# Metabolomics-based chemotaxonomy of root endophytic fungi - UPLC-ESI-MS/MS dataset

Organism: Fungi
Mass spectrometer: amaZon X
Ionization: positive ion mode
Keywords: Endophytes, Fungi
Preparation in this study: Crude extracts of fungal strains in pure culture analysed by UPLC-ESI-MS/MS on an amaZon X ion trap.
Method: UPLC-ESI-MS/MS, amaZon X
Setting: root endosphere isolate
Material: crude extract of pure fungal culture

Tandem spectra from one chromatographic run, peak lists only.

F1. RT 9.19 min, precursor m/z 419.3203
Peak m/z	rel_int
133.0957	3
184.0309	14
197.0331	6
211.0753	5
212.0534	3
227.0377	4
229.9907	3
247.0951	3
249.1203	3
263.1107	3
267.0955	17
268.0707	25
269.0997	30
275.1785	2
277.1138	5
307.0908	5
317.2468	5
321.1012	4
357.1727	7
359.1317	2
361.1657	4
364.1602	4
365.0951	6
373.2700	9
374.1508	8
375.2009	100
376.1167	25
376.2984	6
377.1909	3
382.1067	3
383.1137	4
389.1361	3
400.2177	11
401.2251	15
402.2797	5
403.1853	46

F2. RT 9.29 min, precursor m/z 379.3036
Peak m/z	rel_int
201.1170	4
211.1743	3
227.0960	5
239.1479	5
247.1402	4
257.1017	4
265.1243	5
275.1271	29
276.1071	10
277.1230	3
279.1439	4
280.1158	3
287.1437	8
291.1849	3
293.0972	41
294.1077	8
303.1655	4
305.1638	8
306.0988	3
315.1419	4
317.1201	4
319.2012	11
320.1965	3
331.1785	10
332.1788	4
333.1827	18
334.2072	8
335.2038	4
337.1808	6
343.1893	14
344.2023	5
351.1700	7
359.1483	19
360.2241	9
361.1539	100
362.1699	21

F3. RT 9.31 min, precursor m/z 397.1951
Peak m/z	rel_int
135.0900	12
227.1120	5
239.0997	3
241.1847	4
243.1161	12
245.1894	9
247.1218	12
249.1254	7
265.1185	4
267.1204	3
275.1048	9
281.1595	3
291.1097	7
293.1513	13
309.1113	5
315.2332	5
319.1403	5
326.2540	4
331.1455	5
332.1849	4
333.1978	54
334.1988	7
335.1883	9
337.1819	14
338.1260	6
339.2597	3
349.0772	8
350.1932	9
351.2001	29
352.2078	4
359.2144	5
361.1895	46
377.1587	27
378.1443	25
379.1716	100
380.1886	8

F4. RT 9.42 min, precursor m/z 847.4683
Peak m/z	rel_int
290.0378	10
292.0794	12
301.0294	22
318.9759	14
321.0699	13
322.0219	13
326.0558	9
376.1706	13
382.0427	9
388.2389	12
389.0694	13
391.0931	10
393.1860	12
404.1060	16
405.1866	9
406.1047	56
407.1302	52
408.0818	9
409.1502	12
433.0606	11
434.1747	17
450.0851	36
451.0854	100
452.0900	43
455.1607	30
472.5546	10
675.3036	13
695.0221	9
696.2975	9
697.3972	11
714.3194	32
715.1495	12
715.3499	20
744.1472	9
789.9288	12
803.2340	10

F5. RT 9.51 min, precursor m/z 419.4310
Peak m/z	rel_int
178.0763	15
184.0686	71
185.0239	8
197.0607	21
211.0771	15
217.2353	4
230.9645	3
239.0118	4
241.1690	6
267.0869	38
268.0990	100
269.1068	86
270.1816	9
300.3167	4
318.2772	4
329.2917	3
333.1199	3
355.1340	5
356.1533	4
357.1797	3
358.1790	3
361.0541	3
363.2304	4
373.1391	9
374.1096	5
375.1701	39
376.1920	4
377.1987	6
382.0997	3
383.0050	3
392.1642	4
399.1548	8
400.2373	9
401.1306	9
402.1689	6
403.2283	8

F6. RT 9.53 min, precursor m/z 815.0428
Peak m/z	rel_int
267.1301	3
393.1965	3
394.3218	2
395.1349	3
397.0602	3
402.1013	3
417.1697	23
418.1483	5
419.1904	100
421.2108	4
433.1655	3
445.1667	4
484.1775	4
498.2097	3
501.2893	3
522.0882	4
599.2042	3
670.2095	2
715.1067	3
730.1953	5
753.2447	4
753.6260	3
769.2191	3
771.1836	3
772.1349	5
777.2424	6
778.3492	6
779.3904	7
786.4827	2
794.5060	7
795.3438	24
796.2231	11
796.5126	6
797.4217	11
803.6544	2
804.1788	2

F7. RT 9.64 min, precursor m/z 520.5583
Peak m/z	rel_int
184.0397	100
185.0199	6
502.2961	78
503.2747	20
504.2524	2

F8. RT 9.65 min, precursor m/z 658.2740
Peak m/z	rel_int
245.1146	10
257.1031	9
259.0494	9
263.1537	7
275.1624	9
289.1557	9
299.2196	16
301.1577	14
303.1660	9
313.2325	19
315.1737	14
316.1160	9
317.1147	11
319.1920	17
331.1893	43
332.2264	16
333.1149	8
341.0993	12
344.1824	9
349.1574	8
359.1508	39
360.1894	11
361.1689	19
377.1483	100
378.1772	32
379.2148	19
380.1125	9
414.1331	31
415.1158	12
614.1884	8
620.2247	9
622.1832	13
638.1885	66
639.2828	38
640.2803	30
641.1112	8

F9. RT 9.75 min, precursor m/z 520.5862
Peak m/z	rel_int
184.0416	64
184.9902	5
235.9778	3
265.1231	2
365.1069	3
461.2223	2
501.3006	4
502.2835	100
503.2991	26
504.2846	6

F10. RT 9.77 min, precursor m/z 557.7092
Peak m/z	rel_int
193.0425	9
197.0963	16
201.1178	17
255.2132	14
285.1798	22
293.2403	18
307.1869	15
357.2605	12
365.4248	9
383.2648	11
392.3551	15
399.3028	8
401.3363	16
405.3239	11
409.2988	11
415.2646	10
419.3638	12
423.4072	10
427.2379	22
429.3267	11
430.4222	10
437.3415	9
441.3524	13
459.2211	9
473.3731	25
475.1927	12
487.3797	22
503.4196	14
521.4308	100
522.4844	32
533.2207	10
538.2435	13
539.3445	75
540.4180	40
541.2249	12
546.7094	10

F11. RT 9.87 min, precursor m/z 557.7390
Peak m/z	rel_int
243.1386	8
261.1971	10
277.1286	12
279.1958	48
280.2460	10
295.1593	9
327.1579	9
328.1609	10
333.2577	7
362.2506	7
387.1527	10
391.0850	8
403.2867	20
407.2083	7
409.2898	9
410.2876	7
450.9717	7
465.3005	15
483.2986	10
497.2490	7
498.0429	8
503.3163	11
504.3725	8
506.6181	7
511.0367	9
521.1828	18
521.4550	25
522.3521	19
523.8998	9
528.0375	8
538.0033	10
538.3348	42
539.4076	64
540.3142	100
541.3013	40
556.2379	12

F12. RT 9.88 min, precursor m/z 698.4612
Peak m/z	rel_int
267.1046	12
305.1401	25
360.1153	8
361.1384	12
385.1814	8
399.2130	10
400.1780	100
401.1785	42
402.1870	39
403.1573	18
404.1905	13
417.1555	29
419.2159	29
420.2047	9
500.4743	11
528.3905	22
575.1797	11
577.1744	12
584.2907	9
587.1908	12
588.1846	8
589.1949	12
604.2032	32
605.1780	10
606.1450	22
607.1116	16
646.2264	23
647.1832	28
648.2155	52
649.2206	22
650.1875	38
651.1541	19
678.1889	51
679.1728	22
680.2927	25
681.1778	18

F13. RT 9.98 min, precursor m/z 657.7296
Peak m/z	rel_int
209.1260	7
224.0858	7
245.1144	16
246.1765	6
247.1712	6
255.1643	5
262.0409	8
263.1230	5
275.1686	16
280.1077	8
293.1540	7
314.1852	5
315.1888	5
319.1412	6
331.1631	24
332.1566	7
333.1763	8
341.1239	6
343.1951	5
349.2209	5
351.1923	8
359.1695	13
360.1703	6
361.2214	11
377.1740	43
378.2404	6
379.1579	46
380.1748	11
396.1705	6
414.1406	100
415.1389	27
600.2024	17
638.2546	15
639.2362	5
640.1241	7
640.3058	6

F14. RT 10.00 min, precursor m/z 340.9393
Peak m/z	rel_int
113.0889	12
155.1049	100
156.1248	14
159.0779	17
163.1181	10
173.1152	13
183.1672	12
187.1653	12
202.2555	12
211.0411	10
213.0746	20
221.0479	11
239.2359	13
241.1029	12
243.1412	28
253.0745	18
257.0452	10
262.0992	12
279.1573	29
282.1947	18
285.1266	16
293.1071	27
293.9197	15
294.2873	21
295.1609	12
296.3607	65
297.1051	50
298.0974	10
299.1543	15
308.9908	13
321.1260	46
321.8233	13
322.3210	27
322.9861	16
323.1855	12
324.1590	15

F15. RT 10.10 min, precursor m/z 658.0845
Peak m/z	rel_int
195.1488	6
200.9733	8
209.0459	6
218.9924	6
245.0939	12
247.0776	6
247.9907	8
257.0164	7
263.1965	8
265.1688	7
275.1644	13
277.1287	9
293.1013	12
315.0847	5
319.1660	13
321.1830	6
331.1750	12
332.2055	7
350.0410	7
351.1221	7
361.1554	15
365.0840	16
377.1543	15
379.1201	47
380.2133	8
396.0383	12
414.0948	100
415.0765	62
582.2178	6
594.1786	6
600.2512	20
601.1727	9
638.1820	13
639.4091	9
640.2894	11
641.2720	13

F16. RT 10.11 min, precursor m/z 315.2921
Peak m/z	rel_int
106.0297	18
107.0844	13
116.9835	14
122.1155	31
136.1464	17
158.0528	23
171.0824	13
173.1157	14
185.0216	10
211.0834	13
237.1778	10
239.0845	10
241.0329	16
250.1779	18
252.0365	38
253.1180	57
255.1508	19
261.1469	17
268.0939	15
269.0393	66
277.1052	33
279.0701	69
279.2869	92
285.1156	39
292.8970	27
294.3030	11
295.1178	20
295.2822	24
295.9962	34
296.2971	100
297.2571	67
298.1774	63
312.1781	19

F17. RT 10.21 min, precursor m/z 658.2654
Peak m/z	rel_int
215.0361	15
227.1204	22
245.0421	23
261.1358	12
275.0604	16
293.1732	17
315.1086	22
316.1811	13
321.1429	14
331.1332	19
332.1487	14
333.1939	31
337.0974	19
343.1470	13
351.2160	20
361.1241	26
377.1847	56
378.1598	30
379.1929	93
380.2307	34
397.1265	13
399.1602	22
414.0818	100
415.1134	55
578.2853	21
579.1772	31
599.1737	14
600.2197	25
607.0219	14
611.0825	12
621.3561	13
623.4398	23
638.1964	55
639.1843	49
640.2640	63
641.3190	24

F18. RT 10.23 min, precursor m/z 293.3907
Peak m/z	rel_int
109.0654	32
131.0326	4
132.9930	3
135.1033	7
137.0447	51
139.0313	5
145.0784	7
147.0956	8
155.0456	4
157.0251	2
159.1421	5
161.1637	2
163.1185	7
165.0989	30
167.1093	2
173.0702	7
176.0219	2
177.0382	2
187.1295	5
191.1238	5
205.1396	6
215.0610	2
221.0986	3
229.1152	3
233.1784	6
237.2719	4
239.1363	16
247.0906	2
251.1164	2
257.1498	14
260.1404	2
273.2089	4
274.0532	3
275.1252	100
276.2005	4
277.2003	8

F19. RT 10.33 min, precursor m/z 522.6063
Peak m/z	rel_int
184.0308	96
185.0219	4
504.3090	100
505.3436	24
506.2990	3

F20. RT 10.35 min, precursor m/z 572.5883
Peak m/z	rel_int
184.0685	15
196.0536	4
236.0663	3
239.0648	8
249.0442	3
254.0890	22
255.1034	7
272.1036	100
273.1384	23
274.0458	3
280.1590	2
315.1924	3
336.0840	14
460.0263	2
525.2556	3
553.3199	9
554.3745	8
555.3308	6
556.2081	6

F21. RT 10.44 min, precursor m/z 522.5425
Peak m/z	rel_int
184.0603	55
185.0828	2
289.1090	2
369.1084	2
391.2170	3
395.3198	3
398.1985	2
411.2378	2
433.3402	2
439.0930	12
440.0628	7
440.3347	2
441.1031	10
442.2097	4
458.2119	3
459.2810	2
460.0041	3
460.7463	2
477.2451	3
480.3218	4
482.1752	4
498.2562	3
499.4047	3
502.2199	4
503.2336	10
504.3295	100
505.2997	35
506.3420	8
510.4475	2

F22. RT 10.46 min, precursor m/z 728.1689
Peak m/z	rel_int
221.0532	3
227.0663	4
245.1106	5
264.2085	12
279.1591	11
281.2031	4
282.2932	3
295.1165	3
299.2219	3
310.2886	15
321.1590	3
326.1675	3
337.1100	8
338.1859	4
339.1393	94
340.1487	4
354.2988	65
355.1109	9
370.3000	47
371.2951	11
372.2748	100
372.7976	3
373.2126	4
449.1978	4
451.0677	3
464.2689	5
466.3668	12
667.3266	3
685.4916	3
692.4695	3
707.7664	5
708.3394	47
709.4236	21
710.3168	33
710.5327	7
711.3554	3

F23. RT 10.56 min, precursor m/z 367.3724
Peak m/z	rel_int
157.1154	18
159.1604	10
171.1406	7
173.0963	6
185.0683	6
187.1284	17
211.1288	8
215.1637	11
225.1652	18
226.1799	6
227.1812	100
228.1465	37
229.1596	42
230.1263	6
239.1539	15
243.1281	7
251.1369	10
253.1808	16
254.1581	6
255.1810	11
257.1358	6
265.1315	8
267.2015	10
268.1446	6
269.0939	6
271.1731	16
279.1955	6
283.1444	7
297.1551	9
307.2012	22
311.1442	13
321.2109	74
322.2119	15
331.1487	8
349.2158	37
350.1995	8

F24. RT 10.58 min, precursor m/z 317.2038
Peak m/z	rel_int
171.0524	10
173.0676	19
191.0218	19
199.2390	4
217.1768	5
230.0829	4
230.2733	21
235.1455	4
237.1504	30
238.3028	11
249.2410	19
252.0849	9
253.1450	5
256.1468	24
268.2407	12
271.1454	3
275.1470	23
281.0216	4
287.0494	14
295.2404	7
297.3284	100
298.2503	40
299.1310	56
300.2094	14
302.1785	19
310.8990	8

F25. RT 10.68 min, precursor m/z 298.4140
Peak m/z	rel_int
106.1153	6
109.0106	50
144.1151	8
147.1155	14
157.0218	37
163.0841	6
167.0569	12
167.1796	9
167.9597	22
171.1158	12
179.9929	10
183.1155	10
189.1469	19
200.1156	14
222.9654	25
223.1152	12
225.2081	6
236.2093	53
239.2718	16
240.9342	16
243.2094	30
250.2718	11
255.1082	47
257.1143	6
259.1459	6
261.1160	34
267.9904	19
268.2443	31
270.2809	88
277.1722	80
277.7451	12
278.1481	100
279.1357	87
279.7724	33
281.1469	9
282.1503	14

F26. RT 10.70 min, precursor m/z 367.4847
Peak m/z	rel_int
157.0848	12
159.1619	22
171.1534	13
173.1121	14
175.1675	12
183.1632	14
187.1026	30
197.1617	10
201.1207	24
211.1219	15
215.2052	17
225.1565	32
226.2533	13
227.1670	59
228.1165	10
229.1487	30
239.1575	20
241.1187	12
251.1599	18
253.1511	24
255.1833	15
257.0575	9
267.1420	11
268.1315	9
279.1765	13
280.2376	9
297.1575	9
306.2397	16
307.1146	31
311.1878	12
321.2093	100
322.2274	10
331.3530	9
348.1077	16
349.1845	78
350.1882	15

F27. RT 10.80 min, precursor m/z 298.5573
Peak m/z	rel_int
109.1158	3
121.1449	2
135.0822	5
141.1786	2
147.1107	5
167.1158	13
168.1457	5
181.1165	9
183.0757	49
183.2339	15
184.1665	16
185.2400	7
186.9288	5
226.0566	3
243.1634	3
245.1465	9
261.2214	11
262.3009	3
270.2097	17
279.2319	100
280.1546	27
281.1276	20

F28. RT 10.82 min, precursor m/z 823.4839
Peak m/z	rel_int
319.1769	17
389.3108	17
393.1116	18
408.2476	21
419.1189	24
423.1571	31
425.1217	19
427.1649	21
428.1784	15
503.1757	40
508.0719	18
527.2582	19
551.1537	16
569.2722	38
623.2206	72
677.2422	31
679.2670	17
737.3626	20
751.3282	29
752.3163	20
761.4054	19
769.2608	62
770.3455	25
775.1634	20
775.5316	21
777.3830	26
785.4274	20
794.4438	17
803.2288	92
803.4218	34
803.9252	24
804.4357	100
805.1075	22
805.3599	70
806.3290	37
806.5576	16

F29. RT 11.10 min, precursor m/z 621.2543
Peak m/z	rel_int
307.0805	11
309.1699	2
365.2266	3
499.3611	100
500.3363	60
501.3566	8
515.2797	3
539.4280	8
540.3059	4
585.3520	3
601.2352	2
603.3357	6
619.2433	43
619.3884	6

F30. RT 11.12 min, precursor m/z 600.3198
Peak m/z	rel_int
255.0974	4
319.1340	3
326.1841	3
344.2310	11
362.1100	3
415.1984	7
434.1530	3
453.1387	3
493.1162	4
498.3656	3
508.2767	5
518.5570	4
535.4396	3
540.3760	10
541.4586	6
543.8666	3
546.4577	81
547.5176	33
548.4902	7
549.2540	3
553.6096	3
555.2892	4
562.5404	3
564.4708	100
565.0913	4
565.4780	33
566.3405	3
569.3726	4
572.2270	3
576.1495	3
580.4299	10
581.3376	56
581.6047	3
582.4451	92
583.4417	21
584.1307	5

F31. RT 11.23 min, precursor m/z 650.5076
Peak m/z	rel_int
236.0647	100
237.0414	11
238.0376	11
270.0577	2
294.1024	13
401.1043	2
419.1835	2
445.2229	4
547.2909	13
548.3773	7
574.3741	3
589.2820	3
591.2030	4
604.3944	6
605.3785	4
613.3379	3
623.3959	2
631.3032	6
632.3417	8
633.3831	5

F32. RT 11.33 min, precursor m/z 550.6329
Peak m/z	rel_int
172.0711	5
236.0444	100
237.0133	11
238.0711	7
249.2217	4
252.0219	4
266.1094	4
272.0964	5
294.0933	14
295.0817	4
298.2082	7
309.1471	6
319.2012	4
335.0646	8
343.0627	4
381.3851	4
393.1765	6
420.2623	4
438.1826	13
445.1557	4
446.0600	5
448.3232	4
449.2619	4
461.1781	3
466.2337	5
489.0934	3
491.2124	5
505.3922	4
506.3003	4
516.1931	5
516.5044	4
531.2004	6
532.1604	9
532.4260	17
533.2827	14
534.4512	8

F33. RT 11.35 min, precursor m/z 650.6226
Peak m/z	rel_int
236.0768	100
237.0418	10
238.1224	9
259.9910	6
272.0329	6
294.0391	11
298.1914	8
310.2725	7
325.1340	10
335.0518	8
353.1848	10
392.1214	6
406.3297	7
444.9940	7
492.1786	10
520.2540	7
532.2581	6
539.2535	7
547.1940	15
548.3268	9
551.3345	6
563.1747	7
590.2558	6
591.2376	9
602.1357	6
604.3604	23
606.3616	8
607.2415	12
631.3418	14
631.9837	7
632.4157	30
632.6271	7
633.3941	44
634.2297	10
634.7119	6
640.5843	7

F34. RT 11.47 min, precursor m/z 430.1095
Peak m/z	rel_int
285.1290	2
298.1089	2
301.1963	3
303.2828	2
304.1646	2
309.3221	4
311.2863	100
312.2777	17
319.1562	5
354.2900	5
382.1824	2
393.3321	2
410.2262	14
411.2594	13
412.2648	7
413.2276	2
414.9462	2

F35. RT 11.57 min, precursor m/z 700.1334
Peak m/z	rel_int
209.0096	2
225.0969	5
227.1109	10
239.1024	7
243.0617	7
245.1035	14
251.1368	3
261.0788	4
263.1251	5
264.0723	3
267.0925	2
277.0562	3
278.0805	2
279.2155	6
281.1469	2
288.0361	4
296.1387	3
297.1564	9
308.3350	2
321.1526	9
337.0969	3
339.1484	100
340.1323	12
344.2916	56
345.3120	6
354.1229	7
354.6505	3
355.1124	12
356.1158	2
438.3528	2
454.2849	7
664.4111	5
680.3972	13
681.4693	7
682.4321	93
683.4397	35

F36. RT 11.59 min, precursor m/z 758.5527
Peak m/z	rel_int
266.1654	2
340.2059	3
400.2199	3
404.4012	4
420.3517	19
421.3205	4
422.3200	15
423.3642	2
440.2173	8
484.1709	3
494.3843	3
502.1577	13
503.2170	4
680.2634	3
680.5193	2
681.3220	3
694.3892	4
696.3034	3
697.4112	2
711.2806	2
712.4110	3
721.1816	2
722.3828	2
726.4176	2
738.4301	18
739.4246	13
740.4206	100
741.3830	38
742.4144	3

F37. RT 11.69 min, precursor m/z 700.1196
Peak m/z	rel_int
199.1481	6
209.0663	11
227.0940	17
239.0985	4
244.1130	6
245.0810	33
246.0922	6
249.1515	3
255.0087	4
258.9627	5
261.1339	4
277.1071	4
279.1135	5
295.1613	9
297.1318	4
319.0641	6
328.2344	4
337.1464	13
338.1202	8
339.1998	36
344.2726	24
355.1350	66
356.1728	16
357.2420	8
382.2559	4
411.0771	4
424.1816	4
454.3913	5
632.5155	4
638.4701	5
664.5042	8
680.3890	43
681.3662	20
682.3988	100
682.5362	13
683.4553	32

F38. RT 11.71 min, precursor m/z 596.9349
Peak m/z	rel_int
550.5646	6
551.4849	3
560.4993	100
561.4808	59
562.4532	11
568.5452	7
577.5111	4
578.4644	63
579.0157	4
579.4293	20
579.6212	2
580.4668	7

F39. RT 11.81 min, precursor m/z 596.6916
Peak m/z	rel_int
209.9805	4
269.0392	4
283.2138	4
303.2946	3
319.1215	5
332.1625	4
337.1281	4
411.2087	4
449.2878	4
476.2410	3
477.2362	9
488.3043	4
489.2896	7
504.1638	9
506.2676	31
509.0823	6
517.6201	3
536.3087	5
547.1645	4
548.2291	8
549.1978	6
549.5812	10
550.4716	16
551.3860	9
552.3748	3
554.1443	3
560.4645	56
561.4363	19
562.5255	5
567.3469	4
569.4442	4
577.4384	45
578.4211	100
579.3911	45
580.1915	9
580.4211	10

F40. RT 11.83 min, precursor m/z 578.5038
Peak m/z	rel_int
284.2322	4
295.1579	2
310.2647	3
319.1097	2
321.2305	2
434.3781	3
435.2396	2
468.2540	4
506.3670	2
514.4579	8
515.4929	3
516.3436	2
516.5155	3
517.2866	3
531.3062	3
532.4014	100
533.3998	42
534.3986	11
534.5822	2
542.3897	4
542.6306	2
548.4578	4
549.5010	9
550.4472	87
551.3920	34
552.3712	5
558.4096	6
559.3455	5
560.4279	17
561.3973	8
562.3640	12
576.2771	3
